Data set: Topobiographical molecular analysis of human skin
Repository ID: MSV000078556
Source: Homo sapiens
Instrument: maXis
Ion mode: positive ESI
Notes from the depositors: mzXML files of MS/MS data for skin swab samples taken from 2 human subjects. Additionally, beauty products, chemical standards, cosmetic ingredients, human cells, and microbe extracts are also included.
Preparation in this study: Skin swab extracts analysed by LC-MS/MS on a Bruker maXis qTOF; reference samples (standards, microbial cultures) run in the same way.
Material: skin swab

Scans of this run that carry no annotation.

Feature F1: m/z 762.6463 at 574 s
95.0832 <8>, 115.1105 <8>, 141.1146 <8>, 217.1563 <8>, 221.1354 <9>, 243.1606 <7>, 255.2208 <7>, 281.2460 <19>, 283.2605 <100>, 284.2673 <28>,
305.8827 <8>, 307.2521 <8>, 310.2235 <10>, 311.2820 <10>, 317.6987 <7>, 323.2295 <7>, 324.2955 <7>, 329.1902 <8>, 337.1130 <8>, 365.1271 <10>,
368.2278 <9>, 421.2275 <11>, 427.2708 <8>, 441.3535 <7>, 445.9935 <8>, 755.5455 <9>, 760.5762 <8>, 760.6558 <8>

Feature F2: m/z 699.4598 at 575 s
115.1112 <3>, 163.0700 <3>, 173.1511 <2>, 174.1576 <2>, 231.1928 <2>, 309.2765 <19>, 310.2818 <3>, 688.0005 <3>, 696.0079 <50>, 696.5081 <100>,
697.0108 <53>, 697.5110 <13>

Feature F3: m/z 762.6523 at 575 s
99.0772 <6>, 100.0811 <5>, 186.1544 <5>, 197.0568 <5>, 217.1798 <5>, 263.1682 <6>, 272.1960 <5>, 281.2423 <8>, 283.2615 <100>, 284.2639 <22>,
301.2149 <6>, 307.2508 <9>, 309.2809 <7>, 330.2300 <5>, 341.9329 <7>, 347.2770 <5>, 348.7680 <6>, 365.1354 <19>, 371.3093 <7>, 405.2592 <5>,
421.2246 <7>, 431.3037 <5>, 627.9767 <6>, 665.9862 <5>, 750.5699 <5>, 759.5587 <9>, 759.6827 <5>, 760.5756 <8>

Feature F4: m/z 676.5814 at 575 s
175.1293 <2>, 177.0901 <2>, 241.2145 <4>, 255.2302 <2>, 269.2434 <3>, 270.2546 <3>, 281.2485 <2>, 283.2599 <5>, 284.2644 <3>, 309.2776 <2>,
310.2881 <2>, 337.1025 <49>, 337.3078 <2>, 338.1047 <8>, 365.1339 <100>, 366.1357 <17>

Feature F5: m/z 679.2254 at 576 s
231.1920 <2>, 241.2156 <3>, 255.2274 <4>, 269.2476 <2>, 283.2603 <5>, 337.1027 <51>, 338.1066 <12>, 365.1343 <100>, 366.1371 <26>, 367.1403 <4>,
676.6116 <8>, 677.6107 <5>

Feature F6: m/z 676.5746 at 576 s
241.2137 <3>, 255.2319 <4>, 269.2419 <5>, 281.2480 <5>, 283.2619 <9>, 284.2643 <3>, 310.2786 <3>, 337.1038 <61>, 338.1055 <8>, 365.1341 <100>,
366.1367 <13>, 367.1367 <2>, 663.4513 <3>

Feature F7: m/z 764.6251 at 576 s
117.0910 <7>, 133.0866 <5>, 137.1236 <5>, 149.1909 <5>, 169.1004 <5>, 175.1316 <7>, 177.1623 <5>, 241.8574 <5>, 282.2574 <7>, 283.2610 <100>,
283.3165 <6>, 284.2658 <32>, 285.2607 <8>, 308.2612 <5>, 310.2812 <9>, 311.2905 <5>, 340.7356 <5>, 365.1270 <9>, 401.3744 <5>, 421.2320 <6>,
423.3473 <5>, 435.7954 <5>, 497.4151 <5>, 737.5182 <5>, 760.6609 <7>, 761.5751 <5>, 762.5345 <6>, 762.6838 <33>

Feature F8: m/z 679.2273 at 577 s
269.2456 <2>, 283.2595 <4>, 284.2606 <2>, 337.1024 <56>, 338.1058 <11>, 365.1342 <100>, 366.1370 <24>, 367.1396 <2>, 676.6061 <4>, 677.6013 <2>

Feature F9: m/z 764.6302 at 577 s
95.0851 <5>, 115.0736 <5>, 115.1120 <5>, 158.9595 <5>, 175.1330 <5>, 213.1638 <6>, 262.1949 <5>, 270.2264 <5>, 272.2007 <5>, 283.2614 <100>,
284.2652 <17>, 285.8624 <6>, 290.7234 <5>, 291.2105 <5>, 308.2375 <5>, 308.2689 <5>, 309.2788 <9>, 329.2477 <5>, 344.2342 <5>, 359.2451 <5>,
362.2471 <7>, 365.1379 <13>, 371.3167 <5>, 493.3964 <5>, 604.7342 <5>, 761.5433 <6>, 762.5312 <6>, 762.6807 <20>

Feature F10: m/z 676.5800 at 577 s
255.2282 <6>, 269.2444 <5>, 281.2472 <5>, 283.2610 <10>, 309.2833 <4>, 337.1025 <57>, 338.1050 <7>, 365.1339 <100>, 366.1373 <15>, 367.1418 <4>

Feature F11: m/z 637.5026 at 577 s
119.0833 <31>, 173.1485 <33>, 184.8880 <34>, 193.1245 <41>, 211.1021 <31>, 217.1620 <41>, 239.1254 <46>, 241.2174 <38>, 259.1646 <36>, 265.1812 <48>,
268.1574 <38>, 269.2435 <43>, 270.2493 <41>, 274.2382 <33>, 283.2606 <100>, 311.2572 <36>, 321.0944 <36>, 321.1452 <33>, 337.1030 <46>, 364.2061 <36>,
364.2592 <33>, 384.9088 <34>, 451.4175 <33>, 564.4243 <39>, 621.4565 <41>, 634.5364 <43>, 634.5897 <41>, 635.5313 <67>

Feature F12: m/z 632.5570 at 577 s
111.1158 <6>, 146.0937 <8>, 163.1427 <6>, 171.1332 <6>, 226.9739 <7>, 241.2115 <6>, 246.2238 <7>, 269.2459 <14>, 270.2493 <12>, 282.2517 <10>,
283.2610 <100>, 284.2673 <20>, 285.2733 <6>, 297.2791 <18>, 319.2064 <6>, 319.2312 <6>, 321.1131 <7>, 337.1014 <9>, 365.1372 <10>, 377.3172 <9>,
433.3582 <16>, 434.3616 <8>, 612.6215 <7>, 613.4600 <8>, 615.5521 <18>, 616.5434 <10>, 630.4567 <8>, 630.5459 <9>

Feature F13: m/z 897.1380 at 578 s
115.0735 <73>, 115.1111 <69>, 117.0881 <100>, 159.1350 <55>, 173.1523 <90>, 175.1276 <34>, 176.1341 <37>, 231.1920 <74>, 232.2003 <34>, 233.1728 <58>,
265.2166 <39>, 272.1907 <35>, 283.2614 <34>, 298.7372 <34>, 311.2115 <39>, 342.3222 <34>, 408.3021 <39>, 523.3735 <37>, 543.4014 <40>, 591.4941 <35>,
735.5085 <35>, 814.5484 <39>, 831.0925 <37>, 891.8943 <40>, 892.1022 <42>, 892.6833 <42>, 894.1550 <65>, 894.6663 <65>

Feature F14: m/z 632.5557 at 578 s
177.1170 <7>, 220.2137 <8>, 225.1056 <6>, 233.0737 <6>, 241.2144 <15>, 242.2193 <16>, 243.2255 <6>, 269.2485 <13>, 281.2409 <12>, 282.2489 <7>,
283.2611 <100>, 284.2645 <29>, 285.2681 <6>, 297.2763 <13>, 327.2967 <6>, 337.0991 <13>, 337.2794 <6>, 363.2466 <7>, 365.1382 <8>, 410.8692 <6>,
433.3544 <9>, 434.3549 <7>, 591.4748 <6>, 615.5582 <15>, 616.5589 <9>, 629.4782 <6>, 630.4987 <6>, 630.5464 <15>

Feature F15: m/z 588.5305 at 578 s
97.1002 <5>, 112.0839 <5>, 141.1165 <4>, 155.1474 <5>, 184.8868 <11>, 195.1133 <5>, 241.2064 <5>, 243.9380 <5>, 255.2296 <5>, 262.2438 <5>,
269.2458 <5>, 281.2690 <5>, 283.2592 <100>, 284.2631 <16>, 309.2015 <4>, 337.1036 <7>, 365.1382 <7>, 375.0458 <5>, 389.3251 <10>, 392.3199 <5>,
550.4455 <4>, 560.5292 <4>, 568.4555 <5>, 569.5131 <5>, 573.3960 <4>, 585.4510 <6>, 586.4568 <4>, 586.5386 <4>

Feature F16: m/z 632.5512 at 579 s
173.1470 <7>, 193.1910 <5>, 221.2271 <5>, 233.1741 <5>, 239.1840 <5>, 241.2169 <27>, 242.2191 <8>, 255.2271 <6>, 269.2480 <11>, 281.2537 <6>,
283.2612 <100>, 284.2669 <10>, 290.2526 <7>, 297.2744 <16>, 298.2739 <6>, 298.7376 <5>, 301.2997 <6>, 308.2692 <7>, 309.2683 <6>, 337.0996 <11>,
341.2631 <6>, 365.1348 <14>, 433.3489 <13>, 494.4616 <6>, 614.4933 <6>, 615.5512 <10>, 616.5520 <9>, 630.5505 <6>

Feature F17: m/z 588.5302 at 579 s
109.1006 <7>, 167.1412 <7>, 177.1040 <7>, 196.1257 <6>, 198.1383 <6>, 212.9753 <7>, 230.1421 <8>, 244.8812 <7>, 255.2290 <17>, 257.2512 <7>,
261.1530 <7>, 262.2498 <17>, 271.2578 <7>, 283.2626 <100>, 284.2628 <23>, 285.2411 <7>, 285.2713 <10>, 297.2755 <9>, 337.0991 <10>, 354.2922 <7>,
365.1301 <14>, 366.1306 <7>, 389.3190 <22>, 505.2897 <6>, 571.5222 <14>, 572.5295 <19>, 573.5347 <8>, 586.4094 <7>

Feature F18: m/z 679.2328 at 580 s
283.2611 <5>, 284.2621 <2>, 337.1035 <46>, 338.1061 <12>, 339.1114 <3>, 365.1337 <100>, 366.1376 <23>, 367.1391 <6>, 676.6108 <3>, 677.6063 <2>

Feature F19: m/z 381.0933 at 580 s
133.0843 <42>, 226.9532 <35>, 227.2348 <42>, 243.9389 <52>, 251.0960 <31>, 333.2973 <35>, 337.1084 <46>, 361.1964 <37>, 361.2873 <20>, 363.3080 <100>,
379.1469 <54>, 379.2199 <35>

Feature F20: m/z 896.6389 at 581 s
108.0855 <25>, 115.1108 <39>, 117.0877 <69>, 133.0820 <23>, 145.1247 <26>, 157.1183 <49>, 173.1514 <100>, 175.1356 <74>, 189.1420 <24>, 231.1932 <34>,
233.1750 <25>, 234.1832 <23>, 253.2175 <28>, 269.2602 <23>, 285.2715 <24>, 323.2332 <27>, 366.1631 <27>, 393.3767 <23>, 443.3190 <23>, 536.8043 <24>,
544.4131 <23>, 601.3320 <24>, 893.2263 <23>, 893.2976 <25>, 893.7463 <24>, 893.9555 <25>, 894.6749 <69>, 894.7461 <23>

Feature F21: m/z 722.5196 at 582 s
117.0910 <32>, 173.1523 <39>, 191.1845 <26>, 231.1929 <18>, 233.1731 <28>, 283.2611 <62>, 284.2633 <46>, 294.1882 <19>, 310.2341 <17>, 337.1032 <41>,
365.1358 <44>, 381.1088 <44>, 387.2664 <20>, 393.2267 <19>, 535.4599 <19>, 699.1857 <18>, 705.5142 <18>, 706.6337 <39>, 714.0396 <19>, 718.6365 <21>,
719.5095 <21>, 719.6310 <26>, 720.1395 <19>, 720.1894 <18>, 720.5429 <41>, 720.6304 <100>, 720.7724 <23>, 721.0110 <17>

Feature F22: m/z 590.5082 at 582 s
127.1474 <4>, 139.1119 <5>, 141.1146 <4>, 177.1120 <4>, 199.1633 <8>, 227.1943 <18>, 233.1711 <8>, 253.2142 <6>, 255.2291 <41>, 256.2323 <22>,
257.2516 <5>, 283.2614 <100>, 284.2656 <14>, 310.2796 <4>, 334.3106 <5>, 336.2509 <4>, 337.1036 <7>, 365.1346 <6>, 366.1383 <5>, 389.3279 <11>,
395.3600 <8>, 571.5271 <15>, 572.5344 <5>, 573.5203 <5>, 574.5168 <5>, 587.4388 <10>, 588.4308 <6>, 588.5527 <10>

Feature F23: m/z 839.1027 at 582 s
99.0772 <32>, 111.1137 <29>, 115.1112 <77>, 117.0891 <100>, 158.1260 <36>, 166.1223 <43>, 173.1490 <34>, 213.1407 <27>, 223.2009 <31>, 227.1913 <29>,
228.2038 <35>, 269.2430 <49>, 270.2552 <29>, 279.0883 <49>, 301.2790 <34>, 309.2788 <58>, 337.1104 <43>, 365.1457 <29>, 370.2603 <29>, 491.4688 <29>,
497.3661 <29>, 601.4634 <29>, 775.5410 <31>, 831.1337 <29>, 834.5820 <32>, 835.7061 <45>, 836.5643 <39>, 836.7058 <43>

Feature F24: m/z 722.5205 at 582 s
115.1106 <32>, 117.0885 <16>, 173.1512 <30>, 231.1959 <29>, 233.1695 <18>, 283.2600 <100>, 284.2632 <29>, 297.2766 <17>, 337.1059 <12>, 365.1359 <41>,
369.2548 <13>, 379.1450 <17>, 381.1086 <80>, 382.1158 <14>, 385.7990 <13>, 453.2088 <16>, 714.0445 <14>, 714.5362 <37>, 718.6551 <18>, 719.6367 <18>,
719.8927 <12>, 720.2092 <17>, 720.5443 <18>, 720.6351 <47>, 720.8569 <13>

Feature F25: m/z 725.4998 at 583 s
96.0901 <5>, 115.1075 <7>, 117.0914 <6>, 173.1515 <13>, 231.1877 <6>, 233.1691 <5>, 283.2602 <5>, 299.2326 <5>, 337.1049 <6>, 365.1370 <9>,
381.1104 <11>, 382.1090 <8>, 591.4821 <5>, 600.2742 <7>, 714.0389 <7>, 714.5398 <10>, 722.0433 <8>, 722.3231 <6>, 722.5480 <79>, 722.6978 <5>,
723.0509 <100>, 723.1424 <5>, 723.3249 <5>, 723.5496 <37>

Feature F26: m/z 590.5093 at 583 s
109.1027 <5>, 113.1305 <6>, 149.1349 <6>, 175.1304 <6>, 199.1668 <16>, 227.1976 <24>, 241.2222 <5>, 255.2298 <67>, 256.2313 <16>, 271.2588 <9>,
283.2609 <100>, 284.2666 <19>, 285.2648 <7>, 303.2146 <5>, 335.2709 <5>, 341.8813 <5>, 357.2998 <6>, 365.1341 <10>, 389.3252 <16>, 390.3343 <7>,
395.3743 <8>, 523.3923 <5>, 571.5299 <11>, 572.5307 <7>, 573.5156 <5>, 586.9246 <6>, 587.4038 <6>, 588.5584 <11>

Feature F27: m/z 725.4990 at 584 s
115.1100 <12>, 117.0904 <9>, 173.1530 <17>, 174.1583 <5>, 175.1297 <5>, 233.1727 <8>, 269.7203 <5>, 283.2607 <8>, 313.2047 <4>, 337.1014 <11>,
347.2705 <5>, 365.1324 <6>, 381.1051 <20>, 430.2885 <4>, 714.0370 <6>, 715.0375 <8>, 715.5564 <6>, 722.0394 <5>, 722.3140 <11>, 722.5512 <100>,
722.6381 <7>, 723.0494 <88>, 723.3309 <4>, 723.5542 <66>

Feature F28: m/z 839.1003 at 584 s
115.1123 <23>, 117.0899 <67>, 137.1003 <21>, 157.1251 <28>, 173.1515 <100>, 175.1305 <46>, 185.1386 <21>, 214.1534 <22>, 233.1666 <29>, 280.0813 <36>,
297.0931 <38>, 297.2790 <21>, 309.2798 <49>, 310.2745 <23>, 311.2900 <29>, 324.8974 <23>, 337.1071 <35>, 365.1332 <50>, 371.2393 <31>, 383.3505 <22>,
427.3059 <25>, 445.3053 <45>, 824.6238 <27>, 830.1139 <30>, 835.5557 <31>, 836.5671 <23>, 836.6959 <41>, 836.7629 <24>

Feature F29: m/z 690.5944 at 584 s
113.0910 <12>, 115.1121 <11>, 128.1470 <12>, 172.1126 <12>, 177.1199 <12>, 191.1735 <14>, 221.1490 <13>, 254.1484 <11>, 255.2299 <100>, 257.2459 <14>,
263.1198 <12>, 269.2448 <19>, 269.7105 <12>, 280.2334 <13>, 283.2598 <44>, 284.2661 <27>, 297.2796 <30>, 298.2817 <12>, 298.7376 <13>, 309.2795 <29>,
313.3339 <14>, 341.2862 <11>, 365.1385 <14>, 428.3072 <13>, 482.8680 <12>, 646.4045 <12>, 687.5215 <19>, 688.0148 <19>

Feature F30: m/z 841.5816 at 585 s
108.0834 <8>, 115.1113 <26>, 118.0928 <8>, 149.1350 <9>, 157.1251 <10>, 173.1513 <31>, 176.1344 <8>, 231.1962 <21>, 261.2069 <7>, 269.7105 <8>,
279.0836 <21>, 289.2356 <10>, 297.1001 <16>, 298.7359 <7>, 308.2476 <7>, 309.2264 <9>, 366.2849 <8>, 407.2950 <11>, 415.8416 <7>, 419.1808 <7>,
464.3849 <7>, 485.3440 <12>, 830.6085 <17>, 837.6521 <8>, 838.6318 <90>, 839.0005 <8>, 839.1361 <100>, 839.6385 <73>

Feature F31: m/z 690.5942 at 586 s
95.0813 <7>, 109.1006 <8>, 110.1017 <7>, 119.0834 <7>, 134.0815 <9>, 165.1747 <10>, 167.1386 <8>, 214.1694 <9>, 244.1692 <8>, 255.2283 <100>,
256.2330 <12>, 258.2438 <8>, 269.2463 <10>, 279.1593 <7>, 283.2621 <38>, 291.2594 <8>, 297.2724 <14>, 309.2762 <47>, 311.2899 <12>, 365.1418 <20>,
539.9086 <9>, 674.6213 <10>, 687.5110 <16>, 687.6208 <12>, 688.0314 <13>, 688.5206 <10>, 688.6361 <11>, 689.0553 <9>

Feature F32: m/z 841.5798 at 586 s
115.1101 <12>, 117.0905 <16>, 173.1515 <16>, 174.1541 <7>, 207.1147 <5>, 217.1738 <5>, 227.2010 <8>, 231.1914 <11>, 233.1707 <10>, 251.0950 <5>,
252.0986 <5>, 279.0829 <6>, 280.0902 <5>, 289.2376 <8>, 291.2143 <8>, 297.0902 <8>, 298.7272 <5>, 309.2892 <5>, 349.2507 <6>, 365.1323 <9>,
427.3056 <5>, 429.2856 <6>, 823.6511 <7>, 838.6336 <62>, 839.1399 <100>, 839.5305 <5>, 839.6409 <61>, 839.7542 <5>

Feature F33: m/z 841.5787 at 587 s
115.1103 <22>, 117.0884 <9>, 157.1235 <7>, 173.1499 <29>, 175.1311 <16>, 185.1297 <6>, 215.1655 <6>, 227.2166 <7>, 231.1908 <12>, 233.1705 <10>,
243.1667 <6>, 252.0915 <6>, 279.0820 <8>, 289.2391 <10>, 330.2478 <6>, 337.0950 <9>, 365.1378 <8>, 414.8242 <6>, 590.5181 <7>, 601.4337 <6>,
615.4987 <8>, 830.6153 <7>, 831.6460 <6>, 838.1232 <6>, 838.6346 <88>, 839.1315 <100>, 839.5524 <6>, 839.6365 <96>

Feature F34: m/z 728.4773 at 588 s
115.1101 <5>, 117.0900 <4>, 173.1156 <3>, 173.1508 <11>, 214.1519 <5>, 231.1925 <3>, 269.2493 <4>, 272.2434 <3>, 295.2546 <3>, 330.2362 <3>,
337.1028 <16>, 359.2631 <5>, 369.2611 <4>, 383.1068 <4>, 429.2722 <3>, 505.5934 <3>, 716.5032 <3>, 717.0162 <3>, 717.5092 <3>, 724.9732 <3>,
725.0266 <86>, 725.5311 <100>, 726.0287 <52>, 726.5278 <32>

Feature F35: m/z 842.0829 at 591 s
115.1099 <43>, 116.1190 <10>, 117.0899 <16>, 146.9120 <9>, 173.1499 <21>, 174.1549 <15>, 203.1624 <9>, 231.1932 <15>, 233.1669 <9>, 269.7170 <9>,
276.2009 <9>, 289.2398 <15>, 301.2238 <14>, 337.0959 <15>, 365.1335 <9>, 371.2365 <10>, 389.2628 <10>, 437.1701 <10>, 499.0272 <9>, 831.1058 <10>,
833.1296 <14>, 837.3600 <14>, 838.0208 <9>, 838.6358 <100>, 839.0678 <12>, 839.1374 <92>, 839.6360 <54>, 840.1381 <44>

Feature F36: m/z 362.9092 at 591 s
90.9760 <2>, 105.0322 <34>, 106.0363 <7>, 107.0380 <3>, 123.9419 <3>, 151.0885 <2>, 163.0736 <100>, 164.0764 <32>, 165.0789 <8>, 207.1405 <2>,
226.9505 <8>, 227.9564 <3>, 247.1327 <5>, 293.1014 <3>, 317.2312 <2>, 318.3122 <3>, 321.1063 <4>, 343.1564 <8>, 344.1572 <7>, 345.1550 <3>,
345.2570 <2>, 347.3188 <3>, 360.1870 <3>, 361.1870 <2>, 361.2303 <2>, 361.2756 <2>

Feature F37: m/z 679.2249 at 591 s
337.1028 <49>, 338.1048 <11>, 365.1349 <100>, 366.1360 <21>, 367.1397 <2>, 677.5714 <4>

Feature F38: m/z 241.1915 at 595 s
105.0319 <82>, 106.0755 <68>, 110.9713 <86>, 117.0033 <71>, 124.1169 <71>, 126.9667 <86>, 134.9578 <68>, 140.1433 <68>, 152.9933 <75>, 153.9934 <79>,
156.8860 <68>, 163.0730 <93>, 174.0036 <75>, 194.9193 <68>, 198.9368 <71>, 199.0181 <75>, 202.8961 <100>, 205.9177 <71>, 216.9578 <96>, 220.0842 <96>,
223.2069 <89>, 229.0937 <71>, 230.0788 <79>, 238.9515 <82>, 239.0930 <71>

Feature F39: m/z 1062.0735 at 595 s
112.0873 <12>, 141.1119 <100>, 142.1107 <18>, 216.0474 <6>, 225.0523 <5>, 318.8800 <5>, 395.1649 <5>, 398.3291 <6>, 488.1733 <5>, 509.4322 <6>,
515.9281 <8>, 573.1132 <4>, 611.8400 <6>, 727.0098 <6>, 884.2823 <7>, 965.6562 <5>, 989.0634 <6>, 1022.5561 <6>

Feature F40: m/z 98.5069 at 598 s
90.0048 <100>, 91.0082 <29>

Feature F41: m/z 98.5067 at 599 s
90.0062 <100>, 92.0009 <33>, 96.9729 <26>

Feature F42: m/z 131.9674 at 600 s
89.9623 <10>, 105.0662 <8>, 111.9703 <10>, 112.9655 <10>, 113.9621 <100>, 114.9660 <10>, 115.0821 <8>, 115.9389 <9>, 130.1577 <9>

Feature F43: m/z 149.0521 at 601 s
93.0662 <4>, 98.9623 <4>, 105.0271 <26>, 105.9462 <4>, 105.9973 <3>, 106.0325 <10>, 107.0438 <4>, 108.9508 <3>, 112.9483 <13>, 113.9589 <6>,
119.9653 <3>, 128.9433 <6>, 129.9416 <4>, 130.0035 <8>, 130.0459 <4>, 130.9614 <10>, 131.9248 <4>, 131.9664 <7>, 131.9940 <3>, 139.9764 <4>,
149.0513 <100>
